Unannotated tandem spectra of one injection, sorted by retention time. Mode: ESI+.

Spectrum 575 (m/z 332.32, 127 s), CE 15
91.05 (30), 131.01 (7), 138.95 (13), 164.96 (8), 190.98 (8), 219.01 (12), 240.26 (49), 241.27 (7), 261.05 (6), 332.32 (100)

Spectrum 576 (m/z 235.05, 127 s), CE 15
129.07 (33), 138.95 (37), 142.98 (33), 152.12 (14), 162.99 (17), 164.96 (31), 181.55 (21), 224.86 (14), 235.05 (100)

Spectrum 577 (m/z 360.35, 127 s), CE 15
91.05 (10), 182.95 (7), 246.98 (5), 268.29 (38), 269.29 (9), 298.42 (5), 305.43 (5), 326.13 (7), 348.93 (8), 360.35 (100)

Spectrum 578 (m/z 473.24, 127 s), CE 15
62.84 (68), 107.08 (25), 135.08 (34), 198.51 (34), 219.00 (39), 278.88 (37), 372.16 (100), 381.10 (27), 399.03 (31), 400.97 (39)

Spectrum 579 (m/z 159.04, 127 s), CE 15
53.72 (27), 63.99 (97), 85.01 (68), 103.02 (44), 113.00 (30), 117.00 (100), 131.05 (47)

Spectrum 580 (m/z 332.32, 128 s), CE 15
91.05 (17), 138.95 (15), 156.96 (7), 159.04 (11), 201.00 (5), 219.01 (9), 240.26 (56), 241.26 (9), 261.05 (11), 332.32 (100)

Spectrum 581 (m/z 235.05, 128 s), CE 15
101.00 (30), 120.98 (30), 138.95 (36), 138.95 (50), 156.96 (31), 164.96 (29), 165.11 (55), 192.99 (48), 194.09 (80), 235.05 (100)

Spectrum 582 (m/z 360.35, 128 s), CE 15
91.05 (11), 100.19 (13), 182.95 (11), 197.99 (7), 241.11 (11), 265.00 (9), 268.29 (36), 269.29 (15), 353.19 (19), 360.35 (100)

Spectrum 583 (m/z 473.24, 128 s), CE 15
64.53 (29), 111.05 (35), 128.12 (35), 206.68 (39), 249.07 (35), 347.17 (85), 369.03 (28), 382.39 (100), 394.29 (41), 455.11 (32)

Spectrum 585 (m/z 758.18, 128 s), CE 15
147.06 (22), 207.03 (19), 222.08 (18), 281.04 (100), 282.04 (30), 326.96 (15), 341.00 (37), 355.06 (18), 415.02 (22), 758.18 (27)

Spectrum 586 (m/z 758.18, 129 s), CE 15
147.06 (19), 207.02 (27), 221.08 (21), 281.04 (100), 283.04 (15), 283.04 (13), 326.95 (18), 341.00 (52), 503.09 (13), 758.19 (19)

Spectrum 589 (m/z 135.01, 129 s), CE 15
53.02 (89), 54.66 (59), 56.61 (100), 57.01 (58), 58.54 (60), 85.52 (71), 89.80 (72), 90.82 (72), 92.32 (70), 101.26 (57)

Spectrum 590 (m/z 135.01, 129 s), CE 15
64.99 (100), 66.03 (98)

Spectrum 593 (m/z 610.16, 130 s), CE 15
147.06 (28), 221.08 (34), 266.99 (26), 281.04 (35), 355.06 (100), 356.06 (40), 400.96 (21), 415.02 (21), 438.60 (21), 451.29 (18)

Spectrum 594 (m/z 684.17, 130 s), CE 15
207.03 (55), 221.08 (52), 266.99 (23), 341.01 (100), 342.01 (45), 355.05 (35), 356.06 (36), 429.07 (91), 430.07 (31), 684.16 (53)

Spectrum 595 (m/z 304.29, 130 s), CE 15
91.05 (39), 93.36 (11), 98.55 (14), 152.11 (15), 178.98 (19), 192.08 (20), 212.23 (61), 216.33 (15), 283.89 (15), 304.29 (100)

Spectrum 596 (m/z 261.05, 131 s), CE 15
52.18 (100), 78.98 (92), 84.19 (65), 138.95 (57), 152.11 (65), 190.15 (55), 220.16 (63), 221.16 (76), 221.17 (98), 245.83 (76)

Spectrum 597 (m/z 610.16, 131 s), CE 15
221.08 (56), 222.08 (17), 268.98 (21), 281.04 (69), 282.05 (18), 355.06 (100), 356.06 (53), 357.06 (18), 400.97 (52), 610.15 (24)

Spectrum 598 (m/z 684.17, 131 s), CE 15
73.05 (19), 221.08 (38), 266.99 (22), 281.04 (32), 341.01 (100), 342.01 (55), 343.00 (29), 355.06 (35), 429.07 (73), 684.17 (23)

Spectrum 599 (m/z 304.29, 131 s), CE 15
91.05 (100), 158.09 (18), 176.39 (19), 212.23 (93), 212.24 (54), 260.83 (18), 266.99 (20), 277.11 (19), 304.28 (34), 304.29 (42)

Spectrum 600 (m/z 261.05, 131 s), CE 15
54.09 (38), 84.08 (41), 104.94 (38), 105.94 (62), 135.01 (38), 139.11 (59), 146.96 (56), 165.99 (49), 191.11 (95), 204.17 (100)

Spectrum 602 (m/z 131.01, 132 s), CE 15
51.83 (82), 66.43 (62), 71.23 (69), 73.90 (52), 89.27 (54), 92.49 (65), 94.21 (100), 96.99 (50), 101.11 (74), 111.68 (64)

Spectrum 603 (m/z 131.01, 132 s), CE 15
61.48 (42), 84.06 (56), 84.94 (72), 105.60 (42), 112.68 (55), 125.21 (100)

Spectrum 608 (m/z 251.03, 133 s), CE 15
58.86 (61), 69.84 (65), 70.93 (55), 81.07 (58), 94.07 (50), 115.06 (56), 117.34 (100), 133.61 (38), 138.95 (46), 141.88 (45)

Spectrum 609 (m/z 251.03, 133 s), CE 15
65.49 (52), 80.06 (27), 138.95 (100), 140.23 (52), 150.96 (52), 153.01 (36), 156.96 (82), 213.31 (45), 247.14 (41), 249.16 (36)

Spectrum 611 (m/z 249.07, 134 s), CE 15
56.89 (100), 104.91 (83), 109.80 (63), 116.71 (98), 132.48 (72), 136.02 (67), 144.66 (100), 170.55 (82), 200.64 (79), 218.78 (64)

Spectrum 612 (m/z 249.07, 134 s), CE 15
68.90 (60), 77.03 (67), 117.00 (79), 117.09 (69), 132.04 (53), 151.02 (100), 171.55 (53), 175.04 (56), 249.06 (89), 249.07 (60)

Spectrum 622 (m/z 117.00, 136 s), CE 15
53.10 (71), 57.04 (100), 63.72 (64), 65.92 (54), 70.43 (63), 72.39 (54), 74.65 (55), 80.69 (53), 102.60 (72), 108.62 (94)

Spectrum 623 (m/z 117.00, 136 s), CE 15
50.16 (35), 52.27 (46), 65.47 (65), 78.93 (30), 109.36 (100)

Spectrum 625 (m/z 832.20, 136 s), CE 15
60.08 (31), 221.08 (38), 266.99 (32), 281.04 (68), 282.04 (36), 341.01 (34), 355.05 (100), 355.06 (43), 356.06 (39), 357.05 (32)

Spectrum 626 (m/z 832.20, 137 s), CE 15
73.05 (15), 147.06 (14), 207.03 (22), 221.08 (35), 267.99 (18), 281.04 (33), 281.04 (45), 282.04 (24), 355.06 (100), 832.19 (46)

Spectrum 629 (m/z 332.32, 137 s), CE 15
91.05 (27), 122.95 (7), 138.95 (28), 156.96 (6), 190.98 (5), 202.98 (5), 240.26 (62), 241.26 (19), 261.05 (11), 332.32 (100)

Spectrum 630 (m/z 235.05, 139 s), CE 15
113.11 (83), 128.97 (52), 138.95 (62), 156.96 (83), 178.04 (76), 194.97 (100), 195.16 (83), 201.10 (76), 217.04 (90), 235.05 (52)

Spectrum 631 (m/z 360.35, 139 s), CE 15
91.05 (34), 91.06 (8), 109.15 (7), 149.97 (12), 182.95 (9), 220.97 (6), 241.26 (15), 268.29 (45), 275.99 (6), 360.35 (100)

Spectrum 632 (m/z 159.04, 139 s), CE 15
79.05 (29), 85.01 (23), 89.00 (30), 101.01 (17), 115.02 (69), 117.00 (8), 117.00 (42), 139.00 (19), 159.04 (100)

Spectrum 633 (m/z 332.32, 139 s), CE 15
91.05 (21), 138.95 (12), 156.96 (8), 162.98 (6), 190.98 (4), 201.00 (5), 219.01 (7), 240.26 (58), 261.05 (5), 332.32 (100)

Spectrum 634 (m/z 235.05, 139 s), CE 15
62.99 (25), 109.08 (31), 119.08 (42), 124.08 (22), 138.95 (100), 150.03 (21), 179.13 (19), 198.08 (25), 202.08 (22), 235.06 (27)

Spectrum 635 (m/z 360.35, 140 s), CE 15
91.05 (28), 136.11 (10), 192.97 (5), 222.47 (4), 266.49 (7), 268.29 (11), 268.29 (31), 269.28 (5), 302.09 (7), 360.35 (100)

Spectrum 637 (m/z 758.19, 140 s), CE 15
147.06 (19), 207.03 (13), 221.08 (13), 266.99 (15), 281.04 (100), 282.04 (25), 341.00 (14), 503.09 (17), 573.87 (12), 758.19 (25)

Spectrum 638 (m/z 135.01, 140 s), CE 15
51.60 (56), 62.71 (56), 90.31 (44), 93.00 (53), 107.06 (100)

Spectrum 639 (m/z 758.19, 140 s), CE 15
207.03 (20), 221.08 (20), 281.04 (100), 282.04 (11), 341.01 (37), 342.00 (19), 355.06 (19), 429.07 (20), 431.07 (11), 758.18 (25)

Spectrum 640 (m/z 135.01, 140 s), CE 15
78.99 (100), 105.00 (80)

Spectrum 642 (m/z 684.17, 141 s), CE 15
147.06 (29), 207.03 (34), 281.04 (26), 341.00 (29), 341.01 (100), 342.01 (49), 355.06 (51), 429.07 (56), 430.07 (38), 431.06 (25)

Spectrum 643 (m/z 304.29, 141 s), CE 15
70.56 (21), 82.88 (16), 91.05 (22), 120.47 (28), 167.95 (15), 185.08 (22), 190.98 (16), 212.23 (100), 274.43 (46), 304.29 (87)

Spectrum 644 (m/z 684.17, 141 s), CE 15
147.06 (24), 207.03 (48), 221.08 (41), 266.99 (27), 341.01 (100), 343.00 (34), 355.06 (30), 429.07 (53), 430.07 (30), 684.17 (21)

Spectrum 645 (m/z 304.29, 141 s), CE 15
91.05 (47), 139.95 (23), 212.23 (24), 212.24 (21), 226.05 (31), 256.26 (33), 258.82 (19), 263.97 (53), 275.18 (31), 304.29 (100)

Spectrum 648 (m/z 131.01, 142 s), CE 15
55.24 (63), 57.62 (100), 59.15 (64), 62.76 (57), 69.07 (63), 72.67 (64), 77.06 (83), 107.45 (84), 110.30 (57), 121.35 (59)

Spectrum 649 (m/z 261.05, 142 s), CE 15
112.93 (85), 115.72 (65), 138.09 (51), 183.09 (89), 185.25 (49), 192.43 (89), 220.66 (100), 231.15 (100), 235.18 (73), 244.89 (65)

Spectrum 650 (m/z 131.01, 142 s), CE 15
70.19 (73), 79.37 (100), 113.00 (54)

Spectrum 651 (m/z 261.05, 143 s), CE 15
79.98 (51), 126.09 (79), 134.96 (59), 139.79 (44), 139.95 (49), 159.11 (79), 190.12 (95), 221.17 (100), 228.08 (69), 232.13 (62)

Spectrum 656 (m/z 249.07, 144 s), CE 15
53.90 (74), 55.30 (100), 61.77 (50), 129.79 (53), 137.82 (41), 149.78 (52), 159.77 (50), 161.74 (55), 217.16 (42), 236.88 (39)

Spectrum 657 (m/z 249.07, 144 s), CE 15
56.44 (53), 74.43 (100), 75.03 (89), 79.84 (54), 160.95 (61), 174.83 (67), 180.96 (63), 203.24 (75), 210.85 (69), 249.06 (58)

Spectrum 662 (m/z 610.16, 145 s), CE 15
172.25 (43), 266.99 (100), 281.04 (49), 281.04 (44), 355.05 (93), 356.05 (52), 357.05 (71), 358.06 (41), 400.97 (53), 401.97 (43)

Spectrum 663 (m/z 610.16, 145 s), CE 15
138.29 (21), 221.08 (25), 266.99 (44), 268.98 (21), 281.04 (88), 355.05 (40), 355.06 (100), 356.06 (52), 400.97 (21), 610.15 (20)

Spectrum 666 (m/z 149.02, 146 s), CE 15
55.19 (84), 58.64 (84), 61.56 (86), 63.78 (93), 65.70 (79), 86.12 (78), 105.09 (86), 124.09 (78), 126.56 (100), 140.22 (95)

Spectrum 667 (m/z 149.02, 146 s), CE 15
80.05 (51), 81.67 (100), 93.00 (87), 102.11 (31), 109.08 (30), 111.57 (49), 114.25 (49), 129.58 (28), 143.40 (32), 148.97 (83)

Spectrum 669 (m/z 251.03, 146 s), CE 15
55.64 (74), 64.08 (84), 78.54 (93), 81.41 (100), 87.05 (72), 101.18 (97), 120.36 (63), 131.08 (68), 138.95 (63), 145.39 (71)

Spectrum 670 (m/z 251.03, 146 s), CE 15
79.05 (41), 106.84 (100), 107.08 (29), 110.38 (33), 120.94 (26), 164.06 (78), 164.96 (34), 235.11 (30), 238.45 (44), 251.06 (30)

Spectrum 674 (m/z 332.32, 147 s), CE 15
91.05 (19), 138.95 (17), 156.96 (12), 159.05 (11), 209.06 (10), 219.01 (10), 240.26 (60), 241.26 (8), 241.26 (20), 332.32 (100)

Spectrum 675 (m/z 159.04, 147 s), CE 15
55.02 (32), 57.88 (28), 73.74 (20), 73.83 (35), 117.00 (100), 118.01 (18), 130.86 (23), 131.53 (18), 154.39 (30), 159.05 (27)

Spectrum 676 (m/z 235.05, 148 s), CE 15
67.21 (60), 138.78 (51), 156.95 (49), 165.96 (40), 168.30 (57), 188.14 (86), 191.58 (46), 211.90 (40), 212.11 (54), 235.05 (100)

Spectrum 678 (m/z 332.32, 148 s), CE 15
91.05 (29), 122.95 (9), 138.95 (16), 156.96 (10), 219.00 (11), 240.26 (63), 241.27 (10), 261.05 (7), 332.32 (100), 332.33 (20)

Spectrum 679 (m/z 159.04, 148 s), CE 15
78.98 (24), 101.01 (21), 117.00 (55), 118.00 (51), 129.03 (100), 131.01 (20), 151.80 (34), 159.04 (20)

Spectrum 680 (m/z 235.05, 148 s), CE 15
65.77 (42), 78.19 (33), 78.99 (67), 114.00 (33), 138.95 (87), 139.32 (57), 156.96 (32), 182.99 (33), 219.01 (100), 235.05 (69)

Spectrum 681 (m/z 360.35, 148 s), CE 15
73.53 (4), 91.05 (26), 140.97 (4), 268.29 (26), 269.29 (6), 276.99 (5), 281.14 (4), 288.98 (5), 312.00 (9), 360.35 (100)

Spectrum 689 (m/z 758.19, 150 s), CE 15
147.06 (12), 221.08 (18), 281.04 (100), 282.04 (17), 326.95 (12), 341.00 (54), 355.06 (17), 429.07 (19), 503.09 (12), 758.18 (28)

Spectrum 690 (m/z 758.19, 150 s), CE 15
147.06 (25), 207.03 (26), 281.04 (100), 281.05 (36), 282.04 (47), 283.04 (23), 341.00 (31), 341.01 (38), 415.02 (28), 503.09 (23)

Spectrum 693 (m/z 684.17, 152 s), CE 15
207.03 (71), 221.08 (30), 341.00 (32), 341.01 (100), 342.01 (55), 343.00 (26), 355.06 (29), 400.97 (31), 429.07 (42), 430.07 (25)

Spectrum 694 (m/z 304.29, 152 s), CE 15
91.05 (71), 134.00 (15), 155.01 (19), 156.14 (53), 156.96 (32), 156.96 (16), 173.05 (18), 212.23 (67), 223.87 (21), 304.29 (100)

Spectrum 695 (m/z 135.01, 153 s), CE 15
122.01 (100)

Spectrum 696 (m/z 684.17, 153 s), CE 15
147.06 (37), 221.07 (27), 324.97 (26), 341.01 (76), 355.06 (41), 356.06 (35), 400.97 (44), 430.07 (27), 431.07 (32), 684.17 (100)

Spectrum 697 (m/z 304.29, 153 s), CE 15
92.06 (15), 95.09 (16), 107.08 (10), 111.09 (12), 138.95 (18), 152.11 (14), 212.05 (18), 265.00 (10), 289.11 (13), 304.29 (100)

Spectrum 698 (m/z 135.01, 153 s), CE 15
78.98 (100), 107.02 (41)

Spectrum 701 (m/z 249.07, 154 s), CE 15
68.05 (91), 68.95 (69), 80.67 (69), 111.44 (80), 168.20 (100), 178.61 (74), 181.86 (83), 218.19 (82), 235.81 (77), 241.32 (100)

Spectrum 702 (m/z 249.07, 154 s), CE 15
106.98 (40), 109.07 (40), 122.95 (38), 152.12 (50), 177.89 (46), 198.05 (37), 206.14 (100), 221.07 (46), 246.03 (69), 249.07 (52)

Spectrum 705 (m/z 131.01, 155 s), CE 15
51.19 (56), 53.26 (91), 54.97 (61), 56.48 (59), 57.16 (53), 65.58 (50), 87.05 (53), 93.12 (50), 94.68 (72), 124.48 (100)

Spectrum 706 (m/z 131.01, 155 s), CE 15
69.57 (35), 69.59 (45), 76.42 (40), 76.68 (100)

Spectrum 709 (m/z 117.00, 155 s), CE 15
50.57 (53), 71.45 (100), 73.36 (48), 74.60 (47), 76.84 (93), 87.60 (53), 87.95 (50), 100.81 (81), 108.73 (56), 115.47 (51)

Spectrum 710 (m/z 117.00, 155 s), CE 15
68.37 (47), 78.56 (100), 87.50 (59), 117.18 (41)

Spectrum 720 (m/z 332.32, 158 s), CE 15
91.05 (20), 122.95 (8), 138.95 (30), 162.83 (8), 164.96 (11), 219.01 (19), 240.26 (60), 241.27 (15), 261.05 (17), 332.32 (100)

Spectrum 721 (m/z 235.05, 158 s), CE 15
50.23 (64), 87.09 (78), 126.10 (34), 139.95 (36), 140.95 (55), 152.84 (77), 157.96 (38), 184.07 (77), 233.43 (89), 235.05 (100)

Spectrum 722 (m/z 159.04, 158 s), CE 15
62.99 (49), 93.94 (81), 101.00 (100), 104.03 (53), 111.03 (44), 113.00 (61), 113.17 (68), 115.02 (64), 117.00 (76), 159.04 (66)

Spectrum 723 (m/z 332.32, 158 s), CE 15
91.05 (35), 138.95 (38), 162.98 (11), 190.98 (20), 201.00 (13), 240.26 (38), 240.26 (17), 241.27 (11), 261.05 (14), 332.32 (100)

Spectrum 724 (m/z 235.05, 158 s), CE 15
104.95 (27), 115.02 (22), 135.40 (19), 139.09 (30), 153.11 (100), 163.12 (27), 185.55 (27), 198.97 (22), 202.98 (31)

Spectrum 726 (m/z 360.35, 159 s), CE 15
119.66 (56), 139.69 (77), 166.25 (85), 189.74 (65), 268.29 (100), 270.31 (42), 315.21 (42), 341.04 (58), 360.34 (39), 360.35 (74)

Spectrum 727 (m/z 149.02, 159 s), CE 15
59.42 (27), 62.78 (31), 77.01 (85), 77.14 (100), 83.06 (48), 88.55 (80), 118.81 (35), 135.09 (29), 141.43 (55), 143.43 (90)

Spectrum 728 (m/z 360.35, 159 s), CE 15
91.05 (26), 235.98 (18), 250.72 (19), 265.58 (21), 268.29 (83), 268.30 (22), 269.29 (21), 269.30 (17), 360.35 (100), 360.35 (62)

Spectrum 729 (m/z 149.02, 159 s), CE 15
54.20 (100), 71.50 (58), 93.00 (40), 94.00 (51), 119.01 (69), 131.02 (42), 132.02 (39)

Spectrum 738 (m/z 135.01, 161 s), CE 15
54.29 (73), 56.18 (100), 61.56 (59), 77.82 (76), 82.94 (42), 96.49 (47), 100.98 (71), 111.99 (58), 113.76 (46), 115.03 (57)

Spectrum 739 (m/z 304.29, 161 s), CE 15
73.17 (23), 119.87 (15), 131.11 (23), 156.15 (16), 213.23 (27), 237.01 (20), 259.13 (19), 296.08 (16), 304.28 (51), 304.29 (100)

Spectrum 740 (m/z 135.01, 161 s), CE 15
54.13 (89), 135.06 (100)

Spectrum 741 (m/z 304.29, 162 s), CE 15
58.07 (17), 91.05 (49), 97.08 (39), 152.11 (11), 212.23 (16), 213.23 (11), 231.06 (13), 237.02 (47), 283.77 (10), 304.29 (100)

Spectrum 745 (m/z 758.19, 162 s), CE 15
207.02 (28), 221.08 (36), 281.04 (100), 281.05 (38), 283.04 (22), 341.01 (56), 415.02 (29), 503.09 (54), 505.08 (21), 758.18 (39)

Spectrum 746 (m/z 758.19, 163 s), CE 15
147.06 (62), 221.08 (51), 266.99 (19), 281.04 (100), 324.97 (18), 326.95 (38), 341.00 (54), 355.06 (37), 429.07 (18), 758.19 (49)

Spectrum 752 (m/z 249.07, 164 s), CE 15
50.71 (82), 54.26 (58), 56.56 (62), 60.93 (47), 69.27 (40), 89.00 (48), 130.36 (48), 132.06 (100), 137.39 (65), 140.30 (38)

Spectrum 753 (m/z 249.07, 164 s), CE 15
79.36 (53), 190.99 (64), 191.00 (61), 194.99 (53), 195.16 (60), 211.08 (98), 218.43 (100), 223.07 (90), 235.06 (65), 243.49 (80)

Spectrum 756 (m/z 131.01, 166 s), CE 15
88.02 (100)

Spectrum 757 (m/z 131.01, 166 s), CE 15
113.11 (100)

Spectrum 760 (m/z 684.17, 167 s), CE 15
207.03 (22), 221.08 (36), 293.83 (21), 341.00 (39), 341.01 (100), 342.01 (41), 350.14 (22), 355.06 (36), 429.07 (52), 435.31 (21)

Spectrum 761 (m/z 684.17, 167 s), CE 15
207.03 (63), 221.08 (47), 266.99 (39), 281.04 (33), 341.01 (100), 342.00 (23), 355.06 (48), 356.05 (30), 429.07 (58), 684.18 (26)

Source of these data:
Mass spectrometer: Waters SYNAPT G2-S
